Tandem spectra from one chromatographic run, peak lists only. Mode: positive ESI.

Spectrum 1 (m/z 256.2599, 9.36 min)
strong (>30%): 256.2634
medium (5-30%): 237.1864 254.2379

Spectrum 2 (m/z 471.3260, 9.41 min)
strong (>30%): 84.0814 107.9634 153.0075 174.1471 242.2145 284.8149 285.8076 307.2693 328.2237 346.2395 357.2423 358.8007 404.1984 415.7362 427.2618 468.3161 469.2722 469.3144

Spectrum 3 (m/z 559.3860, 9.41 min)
strong (>30%): 559.3826
medium (5-30%): 87.0414 98.9827 124.0869 131.1088 165.1598 193.2042 206.1370 261.1688 316.1687 419.2425 469.3363 515.3211 557.1616 557.3673
weak (<5%): 84.0439 125.0665 250.1467

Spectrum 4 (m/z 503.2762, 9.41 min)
strong (>30%): 133.0890 394.2925 459.3677 501.3376
medium (5-30%): 141.0056 175.0925 344.9740 350.3519 400.2362 411.2743 445.4275 457.2467 472.7701

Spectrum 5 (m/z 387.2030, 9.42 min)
strong (>30%): 387.1976
medium (5-30%): 339.3415 341.1910 385.2523 385.3453
weak (<5%): 127.1507 167.0585 167.1344 238.0091 255.2536 272.1380 278.2525 299.2691 341.3543 347.0752 353.3356 384.9431 385.2029

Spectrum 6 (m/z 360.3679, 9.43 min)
strong (>30%): 360.3639
medium (5-30%): 91.0491 92.0560 111.0833 149.1300 153.0646 190.9016 283.1144 339.8159 357.1843 358.3683
weak (<5%): 268.2699 268.2999 297.1741 358.2697

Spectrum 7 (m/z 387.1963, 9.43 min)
strong (>30%): 387.1988
medium (5-30%): 148.1308 284.1549 322.3229 339.3390 340.3448 341.1874 369.2255 385.2588
weak (<5%): 197.0400 237.1411 273.1642 283.1597 301.0200 369.2964 385.1867 385.3417

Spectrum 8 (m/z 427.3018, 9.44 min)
strong (>30%): 427.3036
medium (5-30%): 111.1215 289.1156 381.2831 425.3707
weak (<5%): 83.0860 159.9702 165.0747 172.1365 184.1333 196.9823 230.2185 233.1712 258.8935 311.2924 333.8178 387.1878 425.3283

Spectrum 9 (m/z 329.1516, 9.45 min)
strong (>30%): 329.1549
medium (5-30%): 101.0947 129.0695 133.0651 160.9140 255.8876 266.1840 310.3186 313.1746 326.3802 327.3931

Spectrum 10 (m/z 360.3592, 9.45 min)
strong (>30%): 360.3623
medium (5-30%): 109.0996 177.0726 183.1371 190.8990 204.0804 254.2859 268.2956 269.2938 358.1779 358.2783 358.3756

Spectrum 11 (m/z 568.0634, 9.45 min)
strong (>30%): 282.2804 310.3095 565.5696
medium (5-30%): 222.1536 281.2969 283.2827 299.3056 309.3228 311.3137 327.3395
weak (<5%): 117.0904 123.0827 164.1138 227.2085 284.2884 309.3739 387.7665 565.5005

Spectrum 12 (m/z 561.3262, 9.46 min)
strong (>30%): 282.2777 310.3119 559.3829 561.3248
medium (5-30%): 81.0320 117.0882 124.0844 131.1058 291.2206 311.3072 515.3173 559.5157 559.5552
weak (<5%): 79.0631 140.0725 215.1455 309.3281 471.1117

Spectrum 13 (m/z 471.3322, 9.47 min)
strong (>30%): 471.3271
medium (5-30%): 85.0649 409.1989 435.3843 450.0352 468.3492 469.3064
weak (<5%): 115.0757 178.0583 179.1416 279.1639 280.1726 289.1762 349.1547 468.3978

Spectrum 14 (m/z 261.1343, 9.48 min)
strong (>30%): 261.1313
medium (5-30%): 99.1146 104.0508 243.2042
weak (<5%): 259.0724

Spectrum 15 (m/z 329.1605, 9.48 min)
strong (>30%): 87.0425 90.9748 97.0670 121.0175 133.0869 141.1296 201.0775 211.1204 220.0987 241.1107 254.1021 282.8129 283.1996 284.1581 285.1550 298.0913 310.3195 327.2112

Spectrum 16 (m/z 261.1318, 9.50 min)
strong (>30%): 261.1317
medium (5-30%): 113.0806

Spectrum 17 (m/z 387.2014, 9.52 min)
strong (>30%): 387.1983
medium (5-30%): 80.9483 95.0840 181.1949 304.3297 322.3253 342.2106 354.2202 376.7511 385.1952 385.2638
weak (<5%): 167.1054 223.0602 247.2407 277.9393 281.1730 299.0650 340.3484

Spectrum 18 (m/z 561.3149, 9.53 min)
strong (>30%): 282.2779 310.3101 559.3826 561.3221
medium (5-30%): 124.0868 202.1709 241.7496 281.2961 311.3065 327.3343 485.3291 489.3421 515.3205 559.5209
weak (<5%): 98.9836 126.0661 208.1325 396.0093

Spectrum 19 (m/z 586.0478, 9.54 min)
strong (>30%): 558.0182 586.0480
medium (5-30%): 115.0753 193.1290 228.9162 503.0391 559.0247 582.8677 583.3730 584.4034 584.4816
weak (<5%): 243.9447 349.9698 381.9638 455.9887 475.9894 546.8716 583.8718

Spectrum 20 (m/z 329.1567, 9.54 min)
strong (>30%): 329.1597
medium (5-30%): 89.0835 98.9812 169.0875 186.2165 191.0435 198.9428 231.1776 236.8956 283.1564 286.9951 313.2993 327.1242 327.2162 327.3725 327.3914

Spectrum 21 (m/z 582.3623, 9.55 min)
strong (>30%): 282.2731 310.3137 476.0138 558.0156 560.0486 579.2434 579.3373 579.5506 580.2614
medium (5-30%): 117.0830 139.1441 164.1116 200.1115 246.9356 393.9736 413.9739 535.5225 579.3824

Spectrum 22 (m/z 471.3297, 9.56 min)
strong (>30%): 471.3291
medium (5-30%): 163.0577 173.1579 251.0525
weak (<5%): 162.9065 169.0428 239.2373 348.2215 413.1935 425.2938 427.2379 455.3854 468.8526 468.8947 469.2570 469.2928 469.3337 469.4232

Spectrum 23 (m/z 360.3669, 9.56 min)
strong (>30%): 360.3635
medium (5-30%): 91.0569 134.0286 240.1176 260.1664 268.2820 340.3641 345.2591 358.3749
weak (<5%): 271.2408

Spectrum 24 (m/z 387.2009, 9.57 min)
strong (>30%): 385.2539 387.1956
medium (5-30%): 339.3556 341.1914 372.2226 385.3440
weak (<5%): 98.9839 184.0480 207.1120 215.1457 223.0604 315.0256 342.8997 353.2991 369.1494

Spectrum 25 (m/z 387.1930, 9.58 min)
strong (>30%): 385.2566 387.1963
medium (5-30%): 338.3511 339.3400 341.1942 356.9978
weak (<5%): 225.0485 253.9177 259.2108 284.8132 359.1929 367.0005 370.3031 371.2173 385.1332 385.3491

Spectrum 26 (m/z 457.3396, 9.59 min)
strong (>30%): 457.3415
medium (5-30%): 121.0178 187.1382 191.9039 208.9130 225.0981 246.1374 387.2424 454.3013 455.3436
weak (<5%): 81.0665 239.1086 333.1110 347.1829 352.2857 455.2208 455.3001 455.4223

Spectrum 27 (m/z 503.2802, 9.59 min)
strong (>30%): 501.3412 503.2802
medium (5-30%): 133.1062 148.0927 207.1341 281.2607 292.2054 329.2108 399.2285 411.2824 447.2409 457.2402 457.2812 462.2827 462.8108 501.2649 501.2999 501.4405

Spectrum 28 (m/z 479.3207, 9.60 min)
strong (>30%): 98.9845
medium (5-30%): 87.0457 267.1734 311.1295 354.3368 435.3703 436.3760
weak (<5%): 149.1120 175.1310 268.1714 329.7825 333.8224 364.1319 391.8208 452.7594

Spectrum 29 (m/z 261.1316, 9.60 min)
strong (>30%): 261.1291
medium (5-30%): 102.0910 138.1292
weak (<5%): 204.0806 213.1985 230.8736 245.0972 259.0187

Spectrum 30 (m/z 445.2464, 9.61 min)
strong (>30%): 445.2406
medium (5-30%): 107.9651 113.0598 133.0856 166.1293 221.0851 341.1953 352.7900 363.2759 399.2333 424.9088 443.2466 443.3264
weak (<5%): 80.9484 98.9843 116.0620 140.0454 273.0841

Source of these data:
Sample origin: Homo sapiens
MS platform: maXis
Study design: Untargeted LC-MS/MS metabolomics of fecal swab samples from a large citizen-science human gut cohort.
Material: feces
Extract: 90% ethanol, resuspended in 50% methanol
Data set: AmericanGut3K dataset
Accession: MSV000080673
